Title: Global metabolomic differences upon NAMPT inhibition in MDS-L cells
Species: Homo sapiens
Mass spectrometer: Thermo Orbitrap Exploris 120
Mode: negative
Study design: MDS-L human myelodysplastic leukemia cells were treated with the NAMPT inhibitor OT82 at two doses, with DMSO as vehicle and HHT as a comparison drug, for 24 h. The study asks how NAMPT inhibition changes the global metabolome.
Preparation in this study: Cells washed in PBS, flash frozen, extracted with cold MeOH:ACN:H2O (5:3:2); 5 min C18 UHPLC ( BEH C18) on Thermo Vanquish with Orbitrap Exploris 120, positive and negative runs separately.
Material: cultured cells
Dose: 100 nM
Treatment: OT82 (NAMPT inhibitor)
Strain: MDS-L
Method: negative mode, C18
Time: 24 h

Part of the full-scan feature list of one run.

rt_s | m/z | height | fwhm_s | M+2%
43 | 652.851 | 2.7e5 | 4 | -
43 | 460.933 | 2.4e5 | 4 | -
43 | 462.929 | 1.5e5 | 2 | -
43 | 410.883 | 1.3e5 | 2 | -
43 | 676.895 | 3.5e5 | 5 | -
43 | 806.829 | 3.5e5 | 4 | -
43 | 961.047 | 2.8e5 | 3 | -
43 | 806.911 | 2.7e5 | 5 | -
43 | 388.958 | 2.5e5 | 5 | -
43 | 402.917 | 2.5e5 | 3 | -
43 | 890.828 | 2.3e5 | 4 | -
43 | 588.941 | 2.2e5 | 6 | -
43 | 654.772 | 2.0e5 | 1 | -
43 | 447.967 | 1.9e5 | 5 | -
43 | 587.947 | 1.8e5 | 4 | -
43 | 662.874 | 1.7e5 | 3 | -
43 | 147.959 | 1.7e5 | 3 | -
43 | 622.817 | 1.5e5 | 3 | -
43 | 706.884 | 1.5e5 | 4 | -
43 | 634.835 | 1.3e5 | 2 | -
43 | 865.029 | 1.5e5 | 3 | -
43 | 622.836 | 1.3e5 | 2 | -
44 | 736.851 | 2.2e5 | 4 | -
44 | 298.924 | 2.1e5 | 5 | -
44 | 584.863 | 4.2e5 | 5 | -
44 | 119.973 | 3.1e5 | 5 | -
44 | 505.944 | 2.7e5 | 5 | -
44 | 502.860 | 2.2e5 | 4 | -
44 | 573.840 | 2.2e5 | 2 | -
44 | 758.822 | 1.8e5 | 2 | -
44 | 876.812 | 1.6e5 | 3 | -
44 | 378.930 | 3.9e5 | 5 | -
44 | 724.826 | 3.7e5 | 4 | -
44 | 602.900 | 2.9e5 | 4 | -
44 | 750.867 | 2.9e5 | 4 | -
44 | 322.968 | 2.8e5 | 6 | -
44 | 594.892 | 2.6e5 | 5 | -
44 | 684.921 | 2.1e5 | 5 | -
44 | 808.826 | 2.0e5 | 4 | -
44 | 484.920 | 1.7e5 | 4 | -
44 | 668.908 | 1.5e5 | 2 | -
44 | 146.983 | 1.3e5 | 2 | -
44 | 238.968 | 3.1e5 | 5 | -
44 | 404.971 | 2.9e5 | 5 | -
44 | 888.833 | 1.7e5 | 2 | -
45 | 586.860 | 4.0e5 | 5 | -
45 | 444.902 | 2.4e5 | 4 | -
45 | 670.907 | 2.1e5 | 5 | -
45 | 656.843 | 2.0e5 | 2 | -
45 | 74.962 | 3.6e5 | 5 | -
45 | 808.909 | 2.7e5 | 4 | -
45 | 306.956 | 2.5e5 | 5 | -
45 | 454.930 | 2.0e5 | 2 | -
45 | 638.886 | 1.9e5 | 2 | -
45 | 749.871 | 1.7e5 | 2 | -
45 | 76.959 | 1.7e5 | 3 | -
45 | 854.916 | 3.1e5 | 3 | -
45 | 566.981 | 2.1e5 | 3 | -
45 | 842.899 | 2.1e5 | 1 | -
45 | 730.929 | 1.8e5 | 7 | -
45 | 774.911 | 1.7e5 | 1 | -
45 | 484.978 | 4.1e5 | 5 | -
45 | 447.985 | 2.9e5 | 6 | -
45 | 513.976 | 2.9e5 | 2 | -
45 | 380.953 | 2.9e5 | 6 | -
45 | 528.902 | 2.6e5 | 4 | -
45 | 832.871 | 2.5e5 | 5 | -
45 | 678.891 | 2.3e5 | 5 | -
45 | 840.901 | 2.2e5 | 4 | -
45 | 418.950 | 2.2e5 | 6 | -
45 | 156.965 | 2.1e5 | 4 | -
45 | 667.952 | 2.1e5 | 2 | -
45 | 650.908 | 1.8e5 | 1 | -
45 | 544.942 | 1.7e5 | 3 | -
45 | 888.914 | 1.7e5 | 3 | -
45 | 672.944 | 1.4e5 | 3 | -
46 | 758.898 | 2.7e5 | 5 | -
46 | 758.982 | 2.5e5 | 2 | -
46 | 678.973 | 2.4e5 | 10 | -
46 | 936.920 | 2.3e5 | 2 | -
46 | 566.923 | 1.9e5 | 4 | -
46 | 702.934 | 1.8e5 | 1 | -
46 | 620.931 | 1.7e5 | 2 | -
46 | 818.934 | 1.7e5 | 1 | -
46 | 595.979 | 1.6e5 | 1 | -
46 | 856.915 | 1.5e5 | 2 | -
46 | 816.940 | 1.3e5 | 3 | -
46 | 830.955 | 2.8e5 | 5 | -
46 | 591.951 | 2.4e5 | 1 | -
46 | 812.931 | 2.2e5 | 4 | -
46 | 832.953 | 2.1e5 | 2 | -
46 | 626.962 | 2.1e5 | 6 | -
46 | 470.962 | 2.0e5 | 2 | -
46 | 840.983 | 1.7e5 | 3 | -
46 | 486.974 | 1.5e5 | 2 | -
46 | 217.048 | 1.1e5 | 2 | -
46 | 700.939 | 3.8e5 | 3 | -
46 | 386.943 | 3.5e5 | 4 | -
46 | 960.965 | 3.4e5 | 2 | -
46 | 637.967 | 2.8e5 | 2 | -
46 | 692.973 | 2.6e5 | 5 | -
46 | 782.943 | 2.6e5 | 4 | -
46 | 673.952 | 2.6e5 | 4 | -
46 | 749.951 | 2.0e5 | 3 | -
46 | 864.946 | 1.6e5 | 2 | -
46 | 820.919 | 1.5e5 | 2 | -
46 | 626.944 | 1.5e5 | 5 | -
46 | 115.051 | 1.3e5 | 14 | -
47 | 878.962 | 4.1e5 | 3 | -
47 | 706.968 | 2.8e5 | 6 | -
47 | 618.937 | 2.6e5 | 6 | -
47 | 879.003 | 1.8e5 | 3 | -
47 | 813.955 | 1.6e5 | 4 | -
47 | 818.969 | 1.5e5 | 4 | -
47 | 732.952 | 9.8e4 | 2 | -
47 | 687.007 | 3.9e5 | 5 | -
47 | 726.977 | 2.9e5 | 3 | -
47 | 404.998 | 2.7e5 | 5 | -
47 | 719.971 | 2.7e5 | 2 | -
47 | 838.003 | 2.7e5 | 1 | -
47 | 264.016 | 2.4e5 | 8 | -
47 | 755.998 | 2.0e5 | 3 | -
47 | 649.029 | 1.9e5 | 2 | -
47 | 760.972 | 1.9e5 | 6 | -
47 | 182.013 | 1.7e5 | 6 | -
47 | 129.006 | 1.7e5 | 7 | -
47 | 539.022 | 1.7e5 | 7 | -
47 | 225.061 | 1.6e5 | 1 | -
47 | 562.971 | 1.5e5 | 5 | -
47 | 920.005 | 1.5e5 | 2 | -
47 | 754.948 | 1.5e5 | 4 | -
47 | 130.944 | 1.2e5 | 2 | -
47 | 697.957 | 3.3e5 | 2 | -
47 | 577.010 | 3.1e5 | 4 | -
47 | 779.960 | 2.9e5 | 3 | -
47 | 808.981 | 2.7e5 | 3 | -
47 | 961.047 | 2.6e5 | 4 | -
47 | 603.973 | 2.3e5 | 4 | -
47 | 457.018 | 2.2e5 | 4 | -
47 | 731.033 | 1.7e5 | 3 | -
47 | 736.966 | 1.6e5 | 5 | -
47 | 883.976 | 1.6e5 | 3 | -
47 | 857.971 | 1.3e5 | 2 | -
47 | 456.972 | 9.5e4 | 2 | -
47 | 594.990 | 2.6e5 | 4 | -
47 | 606.999 | 1.8e5 | 5 | -
47 | 866.979 | 1.7e5 | 4 | -
47 | 673.028 | 1.7e5 | 4 | -
47 | 368.977 | 1.7e5 | 2 | -
47 | 546.962 | 1.6e5 | 6 | -
47 | 71.014 | 1.4e5 | 2 | -
47 | 741.004 | 1.1e5 | 4 | -
47 | 398.988 | 1.0e5 | 6 | -
48 | 644.974 | 4.1e5 | 4 | -
48 | 124.002 | 3.8e5 | 6 | -
48 | 767.979 | 2.9e5 | 3 | -
48 | 828.990 | 2.8e5 | 4 | -
48 | 837.957 | 1.8e5 | 5 | -
48 | 814.497 | 1.5e5 | 3 | -
48 | 845.944 | 1.4e5 | 4 | -
48 | 359.998 | 1.3e5 | 6 | -
48 | 121.030 | 1.1e5 | 2 | -
48 | 791.981 | 3.9e5 | 3 | -
48 | 698.978 | 2.5e5 | 1 | -
48 | 910.994 | 2.3e5 | 4 | -
48 | 540.103 | 2.2e5 | 3 | -
48 | 198.075 | 2.0e5 | 6 | -
48 | 630.960 | 2.0e5 | 5 | -
48 | 942.941 | 1.9e5 | 4 | -
48 | 703.472 | 1.9e5 | 4 | -
48 | 623.969 | 1.6e5 | 3 | -
48 | 293.012 | 1.6e5 | 7 | -
48 | 931.942 | 1.4e5 | 3 | -
48 | 621.470 | 1.2e5 | 4 | -
48 | 346.974 | 1.1e5 | 2 | -
48 | 591.971 | 1.1e5 | 5 | -
48 | 606.971 | 1.1e5 | 4 | -
48 | 802.014 | 4.1e5 | 3 | -
48 | 680.958 | 3.9e5 | 5 | -
48 | 635.040 | 3.8e5 | 6 | -
48 | 778.992 | 3.7e5 | 5 | -
48 | 865.029 | 3.5e5 | 5 | -
48 | 850.024 | 3.5e5 | 3 | -
48 | 586.974 | 3.3e5 | 4 | -
48 | 854.998 | 3.2e5 | 6 | -
48 | 294.094 | 3.2e5 | 1 | -
48 | 784.975 | 3.1e5 | 5 | -
48 | 376.097 | 3.0e5 | 2 | -
48 | 458.100 | 3.0e5 | 2 | -
48 | 751.482 | 2.7e5 | 3 | -
48 | 658.955 | 2.6e5 | 2 | -
48 | 912.953 | 2.6e5 | 6 | -
48 | 869.992 | 2.5e5 | 4 | -
48 | 533.992 | 2.5e5 | 2 | -
48 | 777.967 | 2.3e5 | 5 | -
48 | 931.984 | 2.2e5 | 3 | -
48 | 914.986 | 2.1e5 | 4 | -
48 | 970.993 | 2.1e5 | 4 | -
48 | 755.954 | 2.1e5 | 3 | -
48 | 647.972 | 2.0e5 | 5 | -
